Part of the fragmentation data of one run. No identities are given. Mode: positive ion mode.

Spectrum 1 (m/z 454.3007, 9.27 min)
strong (>30%): 313.295
medium (5-30%): 282.305 393.252 436.291 454.300
weak (<5%): 216.102

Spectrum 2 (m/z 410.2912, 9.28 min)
strong (>30%): 228.174 230.226 302.234 410.290
medium (5-30%): 190.205 200.186 232.241 260.194 270.213 361.244 378.267
weak (<5%): 120.152 163.141 186.138 242.223 244.204 286.242 336.225

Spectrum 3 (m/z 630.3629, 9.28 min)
strong (>30%): 327.309 630.361
medium (5-30%): 188.138
weak (<5%): 122.129

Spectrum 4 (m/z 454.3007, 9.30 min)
strong (>30%): 313.295 454.300
medium (5-30%): 282.305 393.252 436.291
weak (<5%): 99.066 216.102

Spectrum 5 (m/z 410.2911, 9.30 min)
strong (>30%): 228.174 230.226 302.234 410.290
medium (5-30%): 190.204 200.186 232.241 260.194 270.213 361.243 378.267
weak (<5%): 120.152 134.161 186.138 242.222 244.202 286.242 336.226

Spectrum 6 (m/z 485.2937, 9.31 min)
strong (>30%): 313.295
medium (5-30%): 83.177 99.066 130.116

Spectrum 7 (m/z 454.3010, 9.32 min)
strong (>30%): 313.295 454.300
medium (5-30%): 216.102 282.305 393.252 436.291
weak (<5%): 99.066

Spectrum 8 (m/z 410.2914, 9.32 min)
strong (>30%): 228.174 230.226 302.234 410.290
medium (5-30%): 190.205 200.186 232.241 260.195 270.213 286.242 361.242 378.268
weak (<5%): 120.152 134.161 186.138 242.224 244.202 336.225

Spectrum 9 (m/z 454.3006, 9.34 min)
strong (>30%): 313.294 454.300
medium (5-30%): 216.102 282.305 314.298 393.252 436.291
weak (<5%): 99.066

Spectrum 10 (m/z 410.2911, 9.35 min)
strong (>30%): 230.226 302.234 410.291
medium (5-30%): 190.205 200.186 228.174 232.240 260.195 270.213 361.244 378.267
weak (<5%): 120.152 161.125 186.138 242.223 286.241 319.202 336.225

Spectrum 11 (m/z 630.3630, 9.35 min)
strong (>30%): 188.138 327.309 630.359
medium (5-30%): 122.130 152.128 220.074 468.316 546.321 594.340 612.351

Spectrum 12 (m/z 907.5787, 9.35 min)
strong (>30%): 313.295 454.300
medium (5-30%): 216.102 393.253 436.291 907.575

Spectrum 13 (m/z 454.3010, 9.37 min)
strong (>30%): 313.294 454.300
medium (5-30%): 282.305 314.298 393.252 436.291
weak (<5%): 99.066 155.067 216.102

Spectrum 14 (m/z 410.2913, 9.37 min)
strong (>30%): 228.175 230.226 302.234 410.291
medium (5-30%): 190.205 200.186 232.241 260.194 270.213 361.243 378.268
weak (<5%): 120.152 186.138 242.223 244.203 286.242 319.203 336.226

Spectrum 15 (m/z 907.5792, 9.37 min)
strong (>30%): 313.295 454.300
medium (5-30%): 282.305 393.253 436.291 907.575

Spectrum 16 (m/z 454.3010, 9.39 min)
strong (>30%): 313.294 454.300
medium (5-30%): 99.066 216.102 282.305 393.251 436.290
weak (<5%): 155.067

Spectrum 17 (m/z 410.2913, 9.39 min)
strong (>30%): 228.174 230.226 302.234 410.290
medium (5-30%): 190.205 200.186 232.240 260.194 270.213 361.243 378.267
weak (<5%): 120.152 161.126 186.139 242.223 244.203 286.241 336.225

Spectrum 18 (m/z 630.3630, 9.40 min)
strong (>30%): 188.138 327.308 630.361
medium (5-30%): 122.130 152.128 220.073 468.315 546.321 594.340 612.349
weak (<5%): 294.098

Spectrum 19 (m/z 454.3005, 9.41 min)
strong (>30%): 313.294 454.300
medium (5-30%): 216.101 282.304 393.251 436.290
weak (<5%): 99.066 155.067

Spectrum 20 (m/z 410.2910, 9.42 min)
strong (>30%): 228.174 230.225 302.234 410.290
medium (5-30%): 190.204 200.185 232.240 260.194 270.213 286.241 361.242 378.267
weak (<5%): 120.152 134.161 148.171 242.222 244.202 336.226

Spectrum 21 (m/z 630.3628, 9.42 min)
strong (>30%): 188.138 327.309 630.361
medium (5-30%): 106.143 122.130 152.127 220.075 468.314 546.320 594.341 612.351

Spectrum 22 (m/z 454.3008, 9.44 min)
strong (>30%): 313.294 454.299
medium (5-30%): 99.066 282.304 436.290
weak (<5%): 155.067

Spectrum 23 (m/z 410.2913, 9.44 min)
strong (>30%): 228.174 230.225 302.234 410.290
medium (5-30%): 200.186 232.240 260.193 270.212 286.241 361.242 378.267
weak (<5%): 120.152 134.161 186.137 242.224 244.202 336.225

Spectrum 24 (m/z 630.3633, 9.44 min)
strong (>30%): 188.137 327.308 630.360
medium (5-30%): 106.143 122.130 134.125 152.128 220.074 468.314 546.321 594.341 612.350

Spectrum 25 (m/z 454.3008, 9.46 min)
strong (>30%): 313.294 454.299
medium (5-30%): 282.304 436.289
weak (<5%): 99.066 155.067

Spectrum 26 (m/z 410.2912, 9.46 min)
strong (>30%): 228.174 230.225 302.233 410.290
medium (5-30%): 200.186 232.240 260.193 270.212 286.241 361.243 378.267
weak (<5%): 120.152 134.161 161.126 186.136 242.223 336.225

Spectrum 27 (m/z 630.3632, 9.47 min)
strong (>30%): 188.138 327.308 630.359
medium (5-30%): 106.143 122.130 152.128 220.074 468.314 546.322 594.340 612.349
weak (<5%): 294.097 510.320

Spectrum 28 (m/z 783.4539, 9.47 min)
strong (>30%): 137.123 263.192 331.208
medium (5-30%): 99.126 109.141 123.150 139.138 149.154 153.113 179.155 363.233 407.216 593.349 625.372 657.397 689.420 721.448 783.447

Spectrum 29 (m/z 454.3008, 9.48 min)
strong (>30%): 313.295 454.299
medium (5-30%): 99.066 216.101 282.304 393.252 436.290
weak (<5%): 155.066

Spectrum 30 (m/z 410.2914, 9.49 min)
strong (>30%): 228.174 230.225 302.234 410.290
medium (5-30%): 200.186 232.241 260.194 270.212 361.244 378.267
weak (<5%): 120.152 147.114 179.131 186.138 286.241 336.227

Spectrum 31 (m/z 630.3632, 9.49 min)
strong (>30%): 188.138 327.308 630.360
medium (5-30%): 122.130 152.128 206.143 468.315 510.324 546.320 594.340 612.350
weak (<5%): 106.143

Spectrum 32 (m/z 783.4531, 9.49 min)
strong (>30%): 137.123 179.155 263.193 331.210
medium (5-30%): 99.126 123.150 125.165 139.138 149.155 153.113 245.186 363.232 375.193 407.217 625.372 657.399 721.449 783.449

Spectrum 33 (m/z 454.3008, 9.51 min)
strong (>30%): 313.294 454.299
medium (5-30%): 216.102 282.304 393.252 436.290
weak (<5%): 99.066 155.067

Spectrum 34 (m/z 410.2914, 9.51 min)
strong (>30%): 228.174 230.225 302.234 410.290
medium (5-30%): 200.186 232.240 260.193 270.212 286.242 378.268
weak (<5%): 120.152 186.138 336.224

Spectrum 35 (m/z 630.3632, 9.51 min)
strong (>30%): 188.138 327.308 630.359
medium (5-30%): 106.143 122.130 152.128 206.143 468.314 546.320 594.340 612.351
weak (<5%): 124.145 294.099 510.323

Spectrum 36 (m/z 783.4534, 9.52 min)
strong (>30%): 137.123 263.193 331.209 721.450
medium (5-30%): 99.126 109.141 123.150 139.138 149.155 153.112 179.155 363.230 407.217 593.347 625.370 657.397 689.423 783.447

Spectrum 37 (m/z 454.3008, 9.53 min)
strong (>30%): 313.295 454.300
medium (5-30%): 99.066 216.102 282.305 436.290
weak (<5%): 155.067

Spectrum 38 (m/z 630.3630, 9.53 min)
strong (>30%): 188.138 327.308 630.361
medium (5-30%): 106.143 122.130 152.128 220.075 294.097 468.314 546.321 594.342 612.351
weak (<5%): 124.144 134.125

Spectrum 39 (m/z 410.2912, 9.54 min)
strong (>30%): 228.174 230.225 302.234 410.290
medium (5-30%): 190.204 232.241 260.194 270.212 378.267
weak (<5%): 120.153 148.171 186.139

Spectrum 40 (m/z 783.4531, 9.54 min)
strong (>30%): 137.123 263.193 331.209
medium (5-30%): 99.126 123.149 125.165 139.138 149.155 151.133 153.112 179.156 363.231 407.217 593.349 625.372 657.397 721.447 783.449

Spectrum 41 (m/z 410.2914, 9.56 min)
strong (>30%): 228.174 230.226 302.234 410.290
medium (5-30%): 200.186 232.240 260.194 270.212 286.242 378.267
weak (<5%): 120.152

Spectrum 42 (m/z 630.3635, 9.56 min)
strong (>30%): 188.137 327.308 630.360
medium (5-30%): 106.143 122.130 152.128 220.074 468.314 546.320 594.341 612.350

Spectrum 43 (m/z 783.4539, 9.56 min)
strong (>30%): 137.123 179.155 263.193 331.209
medium (5-30%): 99.126 109.141 123.150 139.137 149.155 151.133 153.112 193.166 363.231 407.218 625.373 689.425 721.449 783.451

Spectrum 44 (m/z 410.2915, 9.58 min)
strong (>30%): 228.174 230.226 302.234 410.291
medium (5-30%): 232.241 260.194 270.214 378.268
weak (<5%): 120.152

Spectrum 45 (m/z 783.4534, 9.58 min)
strong (>30%): 137.123 179.155 263.193 331.209 783.450
medium (5-30%): 99.126 109.141 123.150 125.164 139.138 149.155 153.112 363.231 407.216 593.348 625.370 657.398 721.450

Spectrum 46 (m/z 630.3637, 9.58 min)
strong (>30%): 188.138 327.308 630.359
medium (5-30%): 122.130 140.133 220.075 468.316 546.320 594.339 612.349
weak (<5%): 106.143

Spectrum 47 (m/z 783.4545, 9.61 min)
strong (>30%): 137.123 263.193 331.209
medium (5-30%): 109.141 123.150 125.165 139.138 149.155 151.133 153.112 179.155 363.232 407.216 593.349 625.372 657.398 721.449 783.450

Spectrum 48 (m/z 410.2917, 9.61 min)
strong (>30%): 228.174 230.225 302.234 410.290
medium (5-30%): 232.240 260.194 270.212 378.266
weak (<5%): 120.152

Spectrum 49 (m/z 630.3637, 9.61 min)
strong (>30%): 188.138 327.308 630.360
medium (5-30%): 122.130 140.132 220.074 546.320 594.340 612.351
weak (<5%): 106.143

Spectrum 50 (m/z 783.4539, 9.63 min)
strong (>30%): 137.123 263.193 331.209
medium (5-30%): 99.126 109.141 123.150 125.165 139.138 149.155 153.112 179.155 363.230 407.218 625.373 657.397 689.424 721.450 783.449

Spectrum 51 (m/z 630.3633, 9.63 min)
strong (>30%): 188.138 327.308 630.359
medium (5-30%): 122.130 140.133 220.075 546.322 594.341 612.352

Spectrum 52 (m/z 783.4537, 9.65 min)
strong (>30%): 137.123 263.193 331.209
medium (5-30%): 99.126 109.141 123.150 125.165 139.138 149.155 151.133 153.111 179.156 363.232 407.218 625.372 657.397 721.449 783.448

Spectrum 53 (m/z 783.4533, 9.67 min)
strong (>30%): 137.123 179.155 263.192 331.209
medium (5-30%): 99.126 109.141 123.150 125.165 139.138 149.155 151.134 153.112 363.231 407.218 625.373 657.397 721.448 783.448

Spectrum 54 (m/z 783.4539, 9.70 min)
strong (>30%): 137.123 263.193 331.209
medium (5-30%): 99.126 109.141 123.150 125.164 139.138 149.155 151.133 153.111 179.155 363.231 407.216 625.372 657.398 721.448 783.449

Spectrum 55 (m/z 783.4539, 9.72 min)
strong (>30%): 137.123 263.193 331.208
medium (5-30%): 99.126 109.141 123.150 139.138 149.155 151.133 153.112 179.155 363.230 407.217 593.348 625.373 657.397 721.450 783.449

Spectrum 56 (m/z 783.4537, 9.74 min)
strong (>30%): 137.123 263.193 331.208
medium (5-30%): 99.125 109.141 123.150 125.165 139.138 149.155 151.133 153.111 179.155 363.231 407.217 625.373 657.399 721.448 783.450

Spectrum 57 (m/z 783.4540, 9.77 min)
strong (>30%): 137.123 263.193 331.208 783.449
medium (5-30%): 99.126 109.141 123.150 139.138 149.155 153.112 179.155 363.232 407.217 593.349 625.374 657.399 689.426 721.450

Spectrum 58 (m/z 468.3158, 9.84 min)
strong (>30%): 327.308
medium (5-30%): 296.318 450.305 468.315
weak (<5%): 216.103

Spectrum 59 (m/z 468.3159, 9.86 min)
strong (>30%): 327.308
medium (5-30%): 296.318 450.305 468.314
weak (<5%): 216.101 407.267

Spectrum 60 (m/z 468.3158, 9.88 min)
strong (>30%): 327.308 468.315
medium (5-30%): 296.319 407.266 450.306
weak (<5%): 216.102

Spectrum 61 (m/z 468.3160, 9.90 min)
strong (>30%): 327.308 468.314
medium (5-30%): 99.066 216.102 296.318 407.267 450.305
weak (<5%): 155.067

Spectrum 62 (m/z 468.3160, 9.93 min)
strong (>30%): 327.308 468.315
medium (5-30%): 99.066 216.102 296.318 407.265 450.305
weak (<5%): 155.067

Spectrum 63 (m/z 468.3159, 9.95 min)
strong (>30%): 327.308 468.314
medium (5-30%): 296.318 407.266 450.305
weak (<5%): 99.066 155.067 216.102

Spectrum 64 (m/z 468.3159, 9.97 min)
strong (>30%): 327.308 468.314
medium (5-30%): 99.066 216.101 296.318 407.267 450.304
weak (<5%): 155.067

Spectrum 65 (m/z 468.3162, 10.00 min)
strong (>30%): 327.308 468.314
medium (5-30%): 216.102 296.318 407.266 450.304
weak (<5%): 99.066 155.067

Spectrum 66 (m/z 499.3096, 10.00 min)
strong (>30%): 327.308
medium (5-30%): 99.066 130.116 155.067

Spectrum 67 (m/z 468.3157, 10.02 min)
strong (>30%): 327.308 468.314
medium (5-30%): 99.066 216.102 296.318 407.265 450.305
weak (<5%): 155.067

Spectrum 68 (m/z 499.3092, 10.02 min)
strong (>30%): 327.308
medium (5-30%): 95.169 99.066 130.116
weak (<5%): 84.135

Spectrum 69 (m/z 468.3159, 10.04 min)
strong (>30%): 327.309 468.315
medium (5-30%): 99.066 216.102 296.318 407.266 450.306
weak (<5%): 155.067

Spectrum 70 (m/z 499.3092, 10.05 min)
strong (>30%): 327.308
medium (5-30%): 99.066 155.067
weak (<5%): 81.162 84.135 95.169

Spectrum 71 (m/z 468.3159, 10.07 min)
strong (>30%): 327.308 468.315
medium (5-30%): 99.066 296.318 407.266 450.305
weak (<5%): 155.067 216.102

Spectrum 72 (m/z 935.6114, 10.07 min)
strong (>30%): 327.308 468.315
medium (5-30%): 935.606
weak (<5%): 155.066

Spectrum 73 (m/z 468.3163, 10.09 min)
strong (>30%): 327.308 468.315
medium (5-30%): 216.102 296.319 328.312 407.266 450.305
weak (<5%): 99.066 155.067

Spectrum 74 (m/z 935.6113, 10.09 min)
strong (>30%): 327.309 468.315
medium (5-30%): 296.317 450.306 935.606
weak (<5%): 155.068

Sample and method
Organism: Streptomyces sp.
Sample: time: 12 days; material: culture supernatant and cell pellet extract; medium: R5A; strain: SCSIO 001680 (strain 63); method: positive mode LC-MS/MS
Project: Streptomyces sp. SCSIO 001680 associated with nudibranch
